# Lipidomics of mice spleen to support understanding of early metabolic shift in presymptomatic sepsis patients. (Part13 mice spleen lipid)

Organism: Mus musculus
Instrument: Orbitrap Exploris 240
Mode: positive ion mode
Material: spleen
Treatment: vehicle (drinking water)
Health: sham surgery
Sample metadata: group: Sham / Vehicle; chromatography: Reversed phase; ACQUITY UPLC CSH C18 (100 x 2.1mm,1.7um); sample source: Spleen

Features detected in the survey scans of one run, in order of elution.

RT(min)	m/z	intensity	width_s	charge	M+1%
15.21	757.649	5.2e5	6	-	-
15.21	936.822	3.1e5	5	1	55
15.21	1349.450	2.6e5	3	1	105
15.21	992.881	2.3e5	3	1	68
15.22	1471.959	1.5e6	4	1	87
15.22	1449.980	1.1e6	3	1	89
15.22	670.635	4.8e5	3	1	50
15.22	675.592	4.7e5	4	1	46
15.22	1493.931	2.7e5	4	1	110
15.22	691.564	2.6e5	3	1	48
15.23	744.654	2.2e6	9	1	51
15.26	841.246	4.3e5	4	2	159
15.27	906.850	2.4e5	6	1	62
15.28	1466.492	2.6e6	3	1	142
15.28	1493.021	9.0e5	5	1	82
15.28	1438.456	4.6e5	3	1	122
15.28	1412.200	2.2e5	3	1	74
15.29	1452.460	6.3e5	4	1	125
15.29	1451.458	3.5e5	4	-	-
15.30	1156.402	2.2e6	3	1	107
15.30	1213.466	2.5e5	3	1	81
15.31	712.645	4.4e5	7	1	50
15.31	717.601	2.5e5	6	1	45
15.31	1114.299	2.2e5	3	1	105
15.40	870.697	3.9e5	4	1	61
15.40	926.760	3.2e5	4	1	68
15.41	878.256	1.3e6	3	2	161
15.41	1366.404	7.0e5	3	1	129
15.43	1128.316	1.2e6	4	1	105
15.43	1443.006	7.0e5	6	1	90
15.44	798.676	5.3e5	4	1	57
15.45	1473.975	9.7e5	4	1	94
15.45	1451.996	6.4e5	4	1	73
15.45	1112.375	4.1e5	3	1	101
15.46	756.702	1.1e6	4	1	61
15.47	1495.037	1.3e6	5	1	81
15.47	623.002	3.5e5	3	2	87
15.49	1064.793	3.4e5	4	2	128
15.53	1230.421	1.3e6	4	1	114
15.57	915.265	2.0e6	3	-	-
15.57	961.818	3.5e5	4	1	59
15.58	481.413	2.9e5	3	2	63
15.61	1440.422	3.5e5	4	1	142
15.65	1203.335	1.0e6	4	1	100
15.65	1202.335	8.1e5	4	-	-
15.65	1259.399	2.1e5	4	1	102
15.66	1471.038	1.7e6	5	1	84
15.66	1475.990	3.5e5	5	1	85
15.66	1445.022	3.4e5	6	1	77
15.67	1187.396	2.6e5	3	1	104
15.68	908.749	2.4e6	4	1	67
15.68	901.647	2.1e6	4	1	66
15.68	863.691	8.1e5	3	1	70
15.68	921.745	3.9e5	4	-	-
15.68	907.730	2.2e5	4	-	-
15.69	1497.053	5.1e5	5	1	83
15.69	796.740	2.2e5	8	1	64
15.71	740.676	4.2e5	6	1	50
15.71	752.635	2.2e5	4	1	40
15.73	952.274	2.2e6	4	-	-
15.73	1304.440	9.4e5	3	1	125
15.74	1152.874	2.2e5	4	1	77
15.81	637.018	2.6e5	4	2	81
15.85	1277.354	8.5e5	4	1	103
15.85	1276.354	6.5e5	3	-	-
15.85	1334.415	2.3e5	3	1	75
15.86	989.284	2.1e6	3	2	188
15.90	1473.054	2.3e5	5	1	80
15.91	742.675	2.3e6	9	1	49
15.91	683.601	1.1e6	9	1	44
15.92	728.659	2.1e6	8	1	57
15.92	721.553	1.3e6	9	1	53
15.92	1378.458	5.9e5	4	1	127
15.92	741.653	2.4e5	5	-	-
15.92	726.644	2.3e5	7	1	72
15.93	989.849	3.9e5	3	1	65
15.94	495.428	2.7e5	3	2	67
15.97	954.833	2.2e5	11	-	-
15.99	824.765	1.1e6	5	1	62
15.99	898.770	5.5e5	11	-	-
16.00	1026.293	2.0e6	3	2	180
16.00	903.726	3.4e5	10	1	56
16.00	919.702	2.7e5	8	1	50
16.04	1350.372	4.4e5	4	1	133
16.06	768.708	5.1e5	8	1	48
16.08	1452.477	3.4e5	3	1	140
16.11	794.723	2.5e5	8	1	62
16.12	899.782	3.6e5	7	2	108
16.13	1063.303	1.4e6	3	2	200
16.14	820.738	3.0e5	8	1	47
16.16	872.770	3.3e5	6	1	59
16.17	898.785	3.9e5	6	-	-
16.19	783.727	2.2e5	9	-	-
16.20	735.548	2.7e5	4	-	-
16.21	787.678	2.4e5	9	1	61
16.22	782.723	3.9e5	9	-	-
16.22	1424.391	3.5e5	4	1	128
16.24	1100.812	2.0e6	3	2	153
16.24	1100.312	9.3e5	3	-	-
16.24	808.739	2.2e5	9	1	50
16.25	936.789	4.1e5	3	2	133
16.25	936.289	2.1e5	3	-	-
16.31	926.803	2.9e5	10	1	57
16.35	1137.821	1.9e6	3	2	141
16.35	1137.322	7.5e5	3	-	-
16.35	913.893	5.9e5	4	1	56
16.35	788.478	2.5e5	4	-	-
16.36	884.855	1.5e6	4	-	-
16.36	833.747	1.2e6	4	-	-
16.36	856.819	1.1e6	4	-	-
16.36	855.815	8.3e5	4	-	-
16.36	870.834	8.0e5	3	-	-
16.36	849.722	4.8e5	4	-	-
16.36	899.877	4.6e5	5	1	91
16.36	690.618	3.1e5	3	-	-
16.36	570.548	2.8e5	3	-	-
16.36	843.814	2.7e5	3	-	-
16.36	824.768	2.5e5	7	-	-
16.36	919.731	2.5e5	4	-	-
16.36	833.605	2.5e5	5	1	59
16.36	724.041	2.3e5	5	-	-
16.36	781.581	2.3e5	7	-	-
16.38	796.739	1.3e6	5	1	62
16.38	822.754	5.8e5	6	1	45
16.38	973.798	5.6e5	3	2	128
16.38	902.741	3.6e5	4	1	71
16.38	748.546	2.6e5	4	-	-
16.39	202.078	1.5e6	5	1	12
16.39	852.800	7.6e5	5	1	69
16.39	801.694	5.7e5	5	1	52
16.39	838.786	3.0e5	6	1	61
16.39	203.086	2.7e5	5	-	-
16.39	973.296	2.4e5	3	-	-
16.39	764.574	2.2e5	33	-	-
16.40	827.710	2.6e5	9	1	54
16.40	817.669	2.2e5	5	-	-
16.41	878.816	2.6e5	6	-	-
16.42	848.770	5.7e5	7	1	60
16.43	874.786	7.9e5	5	1	60
16.43	879.741	4.5e5	5	1	63
16.43	930.848	4.2e5	5	1	55
16.43	904.832	3.2e5	5	1	57
16.43	895.715	2.2e5	5	1	65
16.44	892.827	9.4e5	4	1	71
16.44	900.802	6.0e5	5	1	61
16.44	956.864	3.0e5	5	1	64
16.44	905.757	2.9e5	5	1	67
16.45	1174.330	5.0e5	3	2	203
16.50	1010.808	3.1e5	4	2	165
16.52	810.755	5.4e5	9	1	60
16.53	1128.990	3.4e5	4	1	94
16.53	815.710	3.0e5	8	1	59
16.54	866.818	3.9e5	8	1	67
16.55	836.770	2.1e5	9	-	-
16.56	1211.340	3.5e5	4	2	213
16.61	1047.818	2.7e5	3	2	130
16.66	1248.350	2.6e5	3	2	229
16.66	718.650	2.4e5	5	1	48
16.69	824.770	1.7e6	5	1	57
16.69	880.833	1.1e6	5	1	61
16.69	850.786	1.1e6	5	1	61
16.69	876.801	8.5e5	5	1	65
16.69	829.726	8.0e5	5	1	56
16.69	902.817	7.6e5	5	1	66
16.69	906.848	6.7e5	5	1	60
16.69	855.742	5.4e5	5	1	66
16.69	932.864	5.0e5	5	1	72
16.69	845.700	4.4e5	5	1	47
16.69	881.757	4.1e5	5	1	68
16.69	866.818	3.9e5	5	1	66
16.69	871.716	2.9e5	5	1	50
16.70	958.879	4.5e5	5	1	69
16.70	907.773	4.0e5	5	1	62
16.70	1327.014	3.3e5	7	1	97
16.83	894.849	4.7e5	4	1	65
16.84	960.890	1.1e6	4	1	85
16.84	838.786	5.2e5	7	1	59
16.84	774.690	2.6e5	229	-	-
16.86	1332.318	1.3e6	3	-	-
16.86	680.633	9.9e5	4	1	50
16.86	1026.996	7.4e5	4	1	72
16.86	1326.279	7.4e5	4	1	88
16.86	1354.251	7.2e5	5	1	89
16.86	1316.296	6.2e5	3	1	87
16.86	700.597	4.1e5	7	-	-
16.86	696.607	3.5e5	5	1	40
16.86	548.504	3.1e5	6	1	36
16.86	674.672	2.5e5	3	-	-
16.87	1337.263	4.0e5	5	-	-
16.87	1331.231	3.6e5	4	1	63
16.95	878.817	4.5e5	5	1	72
16.95	883.773	2.3e5	5	1	68
16.96	852.802	8.7e5	5	1	57
16.96	908.864	6.1e5	5	1	64
16.96	857.757	4.5e5	5	1	51
16.96	934.879	2.7e5	5	1	77
16.96	904.832	2.3e5	5	1	67
17.09	1279.182	2.5e5	7	1	103
17.17	1028.953	5.3e5	5	1	96
17.22	880.833	6.6e5	4	1	58
